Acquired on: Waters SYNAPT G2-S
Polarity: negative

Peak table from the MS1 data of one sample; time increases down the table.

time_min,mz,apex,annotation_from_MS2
6.44,409.110,3.4e3,
6.44,377.217,3.1e3,
6.44,279.121,2.8e3,
6.44,346.168,2.5e3,
6.44,505.167,2.1e3,
6.44,257.175,2.0e3,
6.44,427.159,2.0e3,
6.44,415.232,1.9e3,
6.44,445.188,1.8e3,
6.44,233.080,1.6e3,
6.52,343.138,1.3e5,
6.52,525.268,3.3e4,
6.52,113.024,2.1e4,
6.52,411.125,2.0e4,
6.52,389.180,9.8e3,
6.52,183.102,6.4e3,
6.52,497.236,5.9e3,
6.52,463.254,2.5e3,
6.52,255.160,2.2e3,
6.52,131.035,2.1e3,
6.52,479.112,1.9e3,
6.52,176.028,1.7e3,
6.52,417.174,1.6e3,
6.58,479.226,1.2e5,
6.58,640.330,2.4e4,
6.58,229.144,1.1e4,
6.58,547.213,8.6e3,
6.58,225.113,8.0e3,
6.58,429.175,6.0e3,
6.58,630.354,4.9e3,
6.58,539.284,4.1e3,
6.58,269.139,3.6e3,
6.58,211.133,2.6e3,
6.58,373.185,2.5e3,
6.58,331.139,2.1e3,
6.58,162.023,2.0e3,
6.58,403.195,1.9e3,
6.66,467.191,8.7e4,C23H31O10-
6.66,505.263,3.5e4,
6.66,415.196,1.6e4,
6.66,319.139,1.6e4,
6.66,509.237,1.2e4,
6.66,429.211,6.7e3,
6.66,509.273,6.0e3,
6.66,481.169,5.7e3,
6.66,413.180,4.3e3,
6.66,507.221,3.8e3,
6.66,295.166,3.8e3,
6.66,237.111,3.3e3,
6.66,488.191,2.9e3,
6.66,181.123,2.5e3,
6.66,333.206,2.1e3,
6.66,247.095,1.8e3,
6.66,485.237,1.6e3,
6.72,305.160,1.5e5,
6.72,329.159,1.9e4,
6.72,441.175,1.0e4,
6.72,565.300,9.4e3,
6.72,271.154,5.1e3,
6.72,391.196,4.3e3,
6.72,581.294,3.9e3,
6.72,463.233,3.8e3,
6.72,459.221,3.6e3,
6.72,483.184,3.0e3,
6.72,463.157,2.5e3,
6.72,387.201,2.5e3,
6.72,259.155,2.3e3,
6.72,643.366,2.3e3,
6.72,587.281,2.1e3,
6.72,409.186,1.7e3,
6.77,583.310,3.3e4,
6.77,526.246,2.2e4,
6.77,435.222,1.2e4,
6.77,461.220,8.1e3,
6.77,427.196,7.5e3,
6.77,457.206,3.1e3,
6.77,391.233,3.0e3,
6.77,405.212,2.1e3,
6.77,349.201,1.7e3,
6.85,227.128,2.1e4,C12H19O4-
6.85,297.181,1.4e4,
6.85,462.284,1.2e4,
6.85,481.206,8.6e3,
6.85,249.111,5.9e3,
6.85,367.139,5.7e3,
6.85,419.191,4.4e3,
6.85,323.185,3.3e3,
6.85,444.272,3.1e3,
6.91,331.175,6.0e5,C16H27O7-
6.91,567.315,6.5e4,
6.91,613.356,4.6e4,
6.91,495.222,3.5e4,
6.91,446.290,2.0e4,
6.91,379.104,1.1e4,
6.91,407.279,8.4e3,
6.91,511.216,7.6e3,
6.91,493.241,5.3e3,
6.91,321.170,5.2e3,
6.91,183.139,3.2e3,
6.91,239.128,2.8e3,
6.91,499.289,2.3e3,
6.91,497.274,2.2e3,
6.91,299.148,2.2e3,
6.91,281.123,2.1e3,
6.91,471.223,2.1e3,
6.91,515.283,1.7e3,
6.99,511.289,8.8e4,
6.99,367.157,5.8e4,
6.99,417.211,3.2e4,
6.99,624.335,2.7e4,
6.99,345.154,2.5e4,
6.99,464.299,7.1e3,
6.99,461.237,6.6e3,
6.99,463.232,6.1e3,
6.99,439.194,5.9e3,
6.99,579.277,5.7e3,
6.99,413.141,5.6e3,
6.99,509.201,4.1e3,
6.99,169.123,3.3e3,
6.99,419.225,2.5e3,
6.99,443.226,1.9e3,
7.05,528.262,1.7e5,C26H42NO8S-
7.05,443.155,1.1e5,
7.05,229.144,3.1e4,
7.05,550.243,2.5e4,C26H41NNaO8S-
7.05,369.155,7.9e3,
7.05,251.127,7.3e3,
7.05,193.036,6.3e3,
7.05,495.257,4.5e3,
7.05,357.264,3.6e3,
7.05,441.211,3.5e3,
7.05,287.611,3.2e3,
7.05,627.372,2.6e3,
7.05,405.249,2.2e3,
7.05,399.183,1.7e3,
7.13,465.248,1.5e5,
7.13,413.217,5.5e4,
7.13,175.025,3.4e4,
7.13,465.136,3.2e4,
7.13,241.144,2.1e4,
7.13,455.228,1.2e4,
7.13,280.621,6.5e3,
7.13,263.126,5.1e3,
7.13,253.144,3.5e3,
7.13,463.254,2.2e3,
7.13,421.225,2.1e3,
7.19,378.101,2.6e4,C18H20NO6S-
7.19,405.264,6.2e3,
7.19,238.077,5.1e3,
7.19,245.066,2.4e3,
7.25,369.173,2.0e5,
7.25,448.305,1.4e5,
7.25,471.241,2.8e4,
7.25,371.171,1.1e4,
7.25,517.298,4.6e3,
7.25,607.346,4.3e3,
7.25,495.294,3.6e3,
7.33,446.290,2.8e5,
7.33,514.276,3.2e4,
7.33,510.251,2.1e4,
7.33,489.269,1.3e4,
7.33,419.227,5.1e3,
7.33,183.139,4.3e3,
7.33,608.346,3.2e3,
7.33,532.234,2.3e3,
7.39,567.316,2.7e4,
7.39,431.227,6.1e3,
7.39,224.062,5.1e3,
7.39,467.263,3.7e3,
7.39,255.160,3.3e3,
7.47,395.206,8.3e3,
7.47,347.171,4.9e3,
7.47,493.280,2.8e3,
7.47,471.255,1.7e3,
7.53,512.267,6.5e4,C26H43NO7S [M-H]-
7.53,534.248,1.1e4,
7.53,227.128,3.6e3,
7.53,453.211,3.0e3,
7.53,351.182,2.4e3,
7.66,381.227,1.6e3,
7.72,325.183,3.0e4,C18H29O3S-
7.72,293.178,6.2e3,C14H29O4S-
7.72,223.133,4.7e3,
7.72,393.170,1.8e3,
7.80,315.253,3.3e3,
7.80,279.613,2.1e3,
7.86,725.393,6.4e3,
7.86,283.110,4.3e3,
7.94,288.619,7.8e3,
7.94,397.222,5.3e3,
8.19,579.335,8.2e3,
8.19,447.237,2.4e3,
8.27,455.245,5.4e3,
8.27,307.191,3.8e3,
8.40,449.253,1.7e4,
8.60,233.155,1.7e3,
8.93,265.147,2.5e3,
9.12,339.199,2.2e4,
9.20,299.259,1.3e4,
9.20,367.245,1.9e3,
